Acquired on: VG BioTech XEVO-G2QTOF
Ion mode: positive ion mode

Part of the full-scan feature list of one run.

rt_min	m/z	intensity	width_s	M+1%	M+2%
1.15	380.978	4.2e2	5	-	-
1.15	95.013	3.8e2	5	-	-
1.15	158.961	3.6e2	4	-	-
1.15	113.964	2.8e2	13	-	-
1.15	128.952	2.0e2	6	-	-
1.16	287.984	3.3e2	7	-	-
1.16	347.982	1.4e2	7	-	-
1.16	307.088	1.3e2	7	-	-
1.20	128.072	1.9e2	9	-	-
1.21	158.016	3.2e2	12	-	-
1.21	174.081	2.4e2	8	-	-
1.21	130.120	1.9e2	8	-	-
1.21	173.960	1.4e2	11	-	-
1.23	124.040	4.4e2	5	-	-
1.23	136.062	3.6e2	7	-	-
1.23	683.911	2.4e2	5	42	-
1.23	204.520	1.3e2	7	-	-
1.23	148.037	1.3e2	9	-	-
1.25	381.081	3.0e2	9	-	-
1.25	436.985	2.4e2	11	-	-
1.25	174.073	2.2e2	13	-	-
1.25	442.979	2.1e2	13	-	-
1.25	189.043	2.0e2	12	-	-
1.25	187.987	2.0e2	11	-	-
1.25	210.062	1.6e2	4	-	-
1.26	215.017	4.2e2	7	-	-
1.26	232.990	3.7e2	23	-	-
1.26	385.056	2.2e2	7	-	-
1.26	682.910	2.0e2	21	-	-
1.26	303.986	1.6e2	11	-	-
1.26	287.974	1.5e2	13	-	-
1.26	131.021	1.2e2	7	-	-
1.28	231.992	3.3e2	11	-	-
1.28	391.983	3.3e2	7	-	-
1.28	307.092	2.6e2	8	-	-
1.32	128.107	3.9e2	8	-	-
1.32	204.020	2.6e2	10	-	-
1.32	110.007	1.5e2	10	-	-
1.32	245.949	1.4e2	10	-	-
1.33	431.948	1.2e2	13	-	-
1.35	344.136	2.5e2	4	-	-
1.35	307.073	1.2e2	4	-	-
1.36	133.032	4.0e2	7	14	-
1.38	141.009	2.4e2	8	-	-
1.40	277.027	3.6e2	18	-	-
1.40	440.973	3.4e2	8	-	-
1.40	335.078	3.0e2	9	-	-
1.41	189.038	1.9e2	11	-	-
1.45	154.086	3.0e2	5	-	-
1.45	439.969	2.4e2	10	-	-
1.45	87.008	2.3e2	16	-	-
1.45	599.054	2.0e2	7	-	-
1.45	337.088	1.6e2	14	-	-
1.45	198.154	1.3e2	5	-	-
1.47	148.030	2.1e2	6	-	-
1.47	308.025	2.0e2	9	-	-
1.47	154.089	1.9e2	7	-	-
1.47	190.108	1.9e2	15	-	-
1.47	114.054	1.6e2	8	-	-
1.48	137.058	3.8e2	3	-	-
1.48	158.019	3.5e2	22	-	-
1.48	395.985	2.6e2	20	-	-
1.48	308.020	2.4e2	13	-	-
1.50	347.975	2.8e2	21	-	-
1.50	190.105	2.1e2	8	-	-
1.50	176.031	1.9e2	5	-	-
1.50	391.008	1.2e2	5	-	-
1.52	210.063	3.3e2	7	-	-
1.52	423.015	1.9e2	10	-	-
1.52	134.043	1.4e2	6	-	-
1.53	287.952	1.5e2	9	-	-
1.53	228.027	1.3e2	8	-	-
1.58	428.040	1.2e2	19	-	-
1.60	263.961	3.3e2	7	-	-
1.60	172.056	2.3e2	6	-	-
1.60	291.973	1.5e2	7	-	-
1.60	287.982	1.5e2	6	-	-
1.60	191.971	1.3e2	2	-	-
1.60	166.089	1.3e2	5	-	-
1.61	143.961	1.4e2	6	-	-
1.62	381.078	2.5e2	9	-	-
1.63	262.998	1.7e2	8	-	-
1.63	287.973	1.4e2	3	-	-
1.63	84.044	1.3e2	2	-	-
1.63	344.091	1.4e2	6	-	-
1.64	189.036	1.3e2	3	-	-
1.65	287.985	1.8e2	3	-	-
1.65	409.018	3.1e2	1	-	-
1.65	142.120	1.4e2	2	-	-
1.67	113.961	1.9e2	2	-	-
1.67	143.961	1.4e2	1	-	-
1.68	393.988	2.8e2	6	-	-
1.68	437.983	2.4e2	4	-	-
1.68	184.988	1.8e2	4	-	-
1.68	438.975	2.0e2	3	-	-
1.68	287.982	1.5e2	3	-	-
1.68	263.000	1.4e2	1	-	-
1.72	277.061	2.1e2	3	-	-
1.72	381.088	1.4e2	4	-	-
1.72	96.961	1.3e2	4	-	-
1.73	201.952	2.6e2	5	-	-
1.73	158.118	1.9e2	3	-	-
1.73	242.980	1.3e2	4	-	-
1.73	128.956	1.2e2	3	-	-
1.73	172.060	4.3e2	4	-	-
1.73	183.080	1.2e2	1	-	-
1.74	186.114	2.4e2	2	-	-
1.74	158.003	1.9e2	7	-	-
1.74	115.040	1.3e2	2	-	-
1.75	130.008	1.8e2	4	-	-
1.75	102.127	1.7e2	2	-	-
1.76	198.148	3.4e2	4	-	-
1.76	73.029	1.2e2	5	-	-
1.76	287.981	1.2e2	5	-	-
1.76	277.071	4.2e2	3	-	-
1.76	182.964	1.4e2	4	-	-
1.77	241.156	3.7e2	8	-	-
1.77	319.981	2.6e2	4	-	-
1.77	149.931	2.3e2	7	-	-
1.78	113.964	2.3e2	7	-	-
1.78	113.035	2.3e2	4	-	-
1.78	123.042	2.0e2	4	-	-
1.79	136.078	3.6e2	3	-	-
1.79	166.073	1.9e2	3	-	-
1.79	437.973	1.5e2	6	-	-
1.80	130.053	3.0e2	2	-	-
1.80	289.977	2.0e2	4	-	-
1.81	291.945	1.9e2	8	-	-
1.82	103.040	1.7e2	4	-	-
1.83	186.955	2.1e2	3	-	-
1.83	332.132	1.9e2	5	-	-
1.83	176.035	1.4e2	5	-	-
1.86	308.096	3.7e2	3	-	-
1.86	318.116	2.1e2	6	-	-
1.87	136.060	3.6e2	4	-	-
1.87	175.021	2.4e2	8	-	-
1.87	456.197	1.9e2	4	-	-
1.87	393.985	1.3e2	6	-	-
1.88	237.088	2.8e2	2	-	-
1.88	171.989	1.5e2	3	-	-
1.88	237.085	3.4e2	4	-	-
1.89	130.010	2.0e2	3	-	-
1.89	110.018	1.7e2	2	-	-
1.90	212.092	1.4e2	3	-	-
1.90	142.122	4.0e2	6	-	-
1.91	456.188	2.3e2	3	-	-
1.91	148.060	2.2e2	4	-	-
1.91	201.951	1.5e2	1	-	-
1.91	308.091	3.1e2	5	-	-
1.91	182.985	2.9e2	6	-	-
1.91	203.185	2.0e2	2	-	-
1.91	341.130	1.5e2	4	-	-
1.91	120.083	1.3e2	1	-	-
1.91	96.961	1.2e2	11	-	-
1.92	241.155	2.3e2	2	-	-
1.92	157.999	2.1e2	3	-	-
1.92	335.946	1.7e2	3	-	-
1.92	147.933	1.4e2	5	-	-
1.92	151.035	1.3e2	2	-	-
1.93	186.955	2.3e2	4	-	-
1.93	405.097	2.3e2	3	-	-
1.93	242.982	1.9e2	2	-	-
1.94	267.095	1.4e2	2	-	-
1.94	175.023	1.4e2	3	-	-
1.95	163.040	1.9e2	3	-	-
1.95	166.085	2.7e2	2	-	-
1.95	169.979	1.5e2	3	-	-
1.95	186.074	1.4e2	1	-	-
1.96	171.991	2.0e2	2	-	-
1.96	176.034	1.8e2	2	-	-
1.97	116.054	3.9e2	2	-	-
1.97	186.959	1.5e2	1	-	-
1.97	204.986	2.4e2	2	-	-
1.97	127.040	2.0e2	2	-	-
1.98	291.086	4.2e2	2	-	-
1.98	132.104	3.2e2	2	-	-
1.98	244.154	1.8e2	2	-	-
1.98	123.045	1.5e2	2	-	-
1.98	237.086	3.8e2	3	-	-
1.98	253.123	1.3e2	4	-	-
1.98	169.975	2.8e2	4	-	-
1.98	291.076	1.9e2	3	-	-
1.98	128.954	1.7e2	3	-	-
1.98	114.056	1.4e2	10	-	-
1.98	154.990	1.4e2	2	-	-
1.99	138.090	1.6e2	2	-	-
1.99	146.059	1.3e2	3	-	-
1.99	438.178	1.6e2	5	-	-
2.02	123.041	1.8e2	5	-	-
2.02	120.081	1.5e2	2	-	-
2.02	259.074	2.6e2	4	-	-
2.02	113.962	1.9e2	2	-	-
2.02	308.086	1.9e2	3	-	-
2.03	132.105	1.5e2	2	-	-
2.03	110.020	2.4e2	5	-	-
2.03	111.018	2.4e2	3	-	-
2.04	184.983	1.8e2	2	-	-
2.04	186.959	1.8e2	2	-	-
2.04	169.979	1.7e2	4	-	-
2.04	477.129	1.5e2	4	-	-
2.04	237.649	1.4e2	3	-	-
2.04	149.930	1.2e2	5	-	-
2.04	157.012	2.7e2	4	-	-
2.04	145.048	2.3e2	1	-	-
2.04	222.097	1.5e2	2	-	-
2.04	199.986	1.4e2	2	-	-
2.04	355.103	1.3e2	6	-	-
2.04	307.078	1.3e2	3	-	-
2.05	318.038	1.5e2	3	-	-
2.05	175.023	1.4e2	4	-	-
2.05	141.958	3.3e2	9	-	-
2.05	291.082	1.9e2	3	-	-
2.05	114.054	1.8e2	2	-	-
2.05	291.952	1.2e2	1	-	-
2.06	157.998	3.4e2	3	-	-
2.06	307.082	1.3e2	7	-	-
2.07	432.226	2.5e2	4	31	-
2.07	282.158	1.6e2	3	-	-
2.07	145.050	2.0e2	2	-	-
2.07	335.939	2.0e2	1	-	-
2.07	333.103	1.3e2	3	-	-
2.08	166.087	3.3e2	8	-	-
2.08	209.069	2.0e2	1	-	-
2.08	233.984	1.9e2	3	-	-
2.08	328.182	1.2e2	2	-	-
2.08	120.080	1.9e2	3	-	-
2.08	474.098	1.6e2	2	-	-
2.08	340.199	1.3e2	2	-	-
2.08	319.048	1.3e2	4	-	-
2.08	333.094	3.0e2	2	-	-
2.08	130.051	1.9e2	1	-	-
2.08	539.126	1.7e2	2	-	-
2.08	477.129	1.5e2	2	-	-
2.08	156.965	1.4e2	4	-	-
2.09	115.076	1.5e2	3	-	-
2.09	112.019	1.2e2	4	-	-
2.09	605.232	3.7e2	2	22	-
2.09	438.171	1.8e2	5	-	-
2.09	182.988	1.6e2	4	-	-
2.10	166.084	3.3e2	4	-	-
2.10	130.008	2.3e2	2	-	-
2.10	111.008	2.2e2	2	-	-
2.10	328.174	1.8e2	3	-	-
2.10	606.244	1.4e2	2	-	-
2.10	159.964	1.2e2	2	-	-
2.10	335.941	1.4e2	3	-	-
2.10	143.039	1.2e2	4	-	-
2.11	310.184	3.3e2	1	-	-
2.11	605.220	2.3e2	2	-	-
2.11	113.059	1.4e2	3	-	-
2.11	209.045	4.2e2	2	-	-
2.11	310.194	1.6e2	2	-	-
2.11	506.125	1.7e2	4	-	-
2.11	171.994	1.3e2	7	-	-
2.12	148.060	2.8e2	2	-	-
2.12	251.134	2.1e2	1	-	-
2.12	426.019	1.2e2	2	-	-
2.12	341.133	1.3e2	2	-	-
2.13	139.002	4.0e2	3	-	-
2.13	311.129	1.5e2	3	-	-
2.13	209.041	3.3e2	2	-	-
2.13	102.012	1.7e2	8	-	-
2.14	171.991	2.0e2	5	-	-
2.14	88.111	1.8e2	2	-	-
2.14	382.186	3.9e2	3	-	-
2.14	345.146	2.7e2	1	-	-
2.14	409.061	1.3e2	5	-	-
2.14	293.118	1.9e2	4	-	-
2.14	418.172	1.7e2	4	-	-
2.14	127.574	1.6e2	4	-	-
2.15	150.073	3.7e2	4	-	-
2.15	181.048	2.5e2	9	-	-
2.15	390.139	2.1e2	6	-	-
2.15	225.093	1.8e2	2	-	-
2.15	412.070	1.5e2	1	-	-
2.15	467.052	4.0e2	6	-	-
2.15	111.004	1.2e2	4	-	-
2.19	321.096	2.8e2	5	-	-
2.19	139.039	1.8e2	6	-	-
2.19	353.091	2.6e2	5	-	-
2.19	169.976	2.6e2	11	-	-
2.19	129.052	1.7e2	5	-	-
2.19	371.100	1.4e2	5	-	-
2.19	143.038	1.2e2	4	-	-
2.20	147.027	1.6e2	5	-	-
2.20	371.090	1.2e2	5	-	-
2.22	147.031	1.3e2	5	-	-
2.23	249.124	4.2e2	2	-	-
2.23	138.999	2.2e2	5	-	-
2.23	113.964	2.0e2	3	-	-
2.23	157.047	1.7e2	8	-	-
2.23	427.204	1.6e2	4	-	-
2.23	148.064	1.4e2	5	-	-
2.24	148.059	2.1e2	2	-	-
2.24	138.056	4.2e2	3	11	-
2.24	147.067	1.7e2	5	-	-
2.25	398.180	1.9e2	3	-	-
2.26	153.056	1.7e2	3	-	-
2.26	192.067	1.5e2	5	-	-
2.27	209.092	1.9e2	4	-	-
2.28	538.200	2.1e2	3	-	-
2.28	224.091	2.1e2	5	-	-
2.28	181.076	1.5e2	5	-	-
2.29	202.947	2.8e2	3	-	-
2.29	361.137	3.7e2	4	22	-
2.29	237.088	2.8e2	4	-	-
2.29	138.090	2.8e2	4	-	-
2.30	197.084	1.8e2	5	-	-
2.33	171.148	2.8e2	5	-	-
2.33	245.055	1.6e2	4	-	-
2.33	139.000	1.4e2	4	-	-
2.33	158.080	2.4e2	8	-	-
2.33	237.084	1.9e2	3	-	-
2.33	168.066	1.6e2	6	-	-
2.33	113.961	1.6e2	9	-	-
2.33	111.008	1.4e2	7	-	-
2.34	287.127	2.8e2	4	-	-
2.34	186.957	2.6e2	5	-	-
2.34	308.085	1.6e2	2	-	-
2.34	182.985	2.5e2	5	-	-
2.34	188.036	1.7e2	3	-	-
2.34	151.033	1.3e2	1	-	-
2.35	136.113	2.3e2	1	-	-
2.35	184.986	1.7e2	2	-	-
2.36	141.957	3.9e2	8	-	-
2.36	139.002	2.6e2	4	-	-
2.36	148.060	1.6e2	6	-	-
2.36	227.100	1.6e2	2	-	-
2.36	210.113	2.2e2	3	-	-
2.36	221.091	4.2e2	2	12	-
2.36	182.981	2.4e2	2	-	-
2.36	153.129	1.9e2	2	-	-
2.36	130.048	1.9e2	2	-	-
2.36	112.017	1.7e2	4	-	-
2.37	605.235	2.2e2	2	-	-
2.37	147.028	1.6e2	5	-	-
2.37	159.965	1.4e2	2	-	-
2.37	154.988	1.5e2	3	-	-
2.37	111.007	1.5e2	2	-	-
2.37	321.140	1.4e2	3	-	-
2.37	157.132	1.2e2	2	-	-
2.37	484.196	2.4e2	2	-	-
2.37	308.093	1.6e2	2	-	-
2.37	195.124	1.4e2	2	-	-
2.38	359.090	4.0e2	2	-	-
2.38	169.974	3.0e2	2	-	-
2.38	102.014	1.4e2	3	-	-
2.38	153.126	1.3e2	5	-	-
2.38	128.951	3.7e2	3	-	-
2.38	384.108	1.7e2	1	-	-
2.38	158.000	3.4e2	2	-	-
2.38	171.995	2.7e2	4	-	-
2.38	151.034	1.5e2	7	-	-
2.38	219.133	1.3e2	2	-	-
2.39	619.252	2.0e2	2	-	-
2.39	331.077	1.4e2	2	-	-
2.39	193.083	1.3e2	2	-	-
2.40	385.118	3.7e2	2	-	-
2.40	171.063	2.0e2	2	-	-
2.40	143.037	1.6e2	2	-	-
2.40	308.092	1.5e2	3	-	-
2.40	114.970	1.4e2	3	-	-
2.40	153.056	1.9e2	7	-	-
2.41	411.076	1.7e2	2	-	-
2.41	309.087	1.5e2	3	-	-
2.41	148.062	1.5e2	3	-	-
2.42	184.098	3.5e2	5	-	-
2.42	202.955	2.9e2	3	-	-
2.42	299.143	2.2e2	3	-	-
2.42	258.068	2.1e2	3	-	-
2.42	113.964	1.9e2	9	-	-
2.42	372.104	1.7e2	3	-	-
2.42	184.094	3.9e2	3	-	-
2.42	258.072	3.4e2	3	-	-
2.44	147.930	1.2e2	4	-	-
2.44	111.044	1.6e2	4	-	-
2.45	371.093	2.9e2	5	-	-
2.45	175.060	2.8e2	4	-	-
2.45	139.038	1.7e2	5	-	-
2.46	193.070	4.0e2	7	-	-
2.46	371.106	2.8e2	5	-	-
2.46	129.057	1.7e2	4	-	-
2.46	605.223	1.4e2	4	-	-
2.49	203.135	2.3e2	3	-	-
2.49	337.095	1.7e2	4	-	-
2.49	169.963	1.2e2	4	-	-
2.49	158.079	3.7e2	4	-	-
2.49	139.041	3.2e2	7	-	-
2.49	337.087	2.6e2	5	-	-
2.49	327.109	2.4e2	6	-	-
2.49	184.984	1.5e2	5	-	-
2.49	372.215	1.4e2	1	-	-
2.49	181.054	1.4e2	5	-	-
2.49	605.239	1.9e2	4	-	-
2.49	181.048	1.7e2	8	-	-
2.49	159.963	1.4e2	3	-	-
2.50	220.120	2.9e2	4	-	-
2.50	157.048	2.5e2	8	-	-
2.50	151.038	2.1e2	2	-	-
2.50	154.990	1.6e2	8	-	-
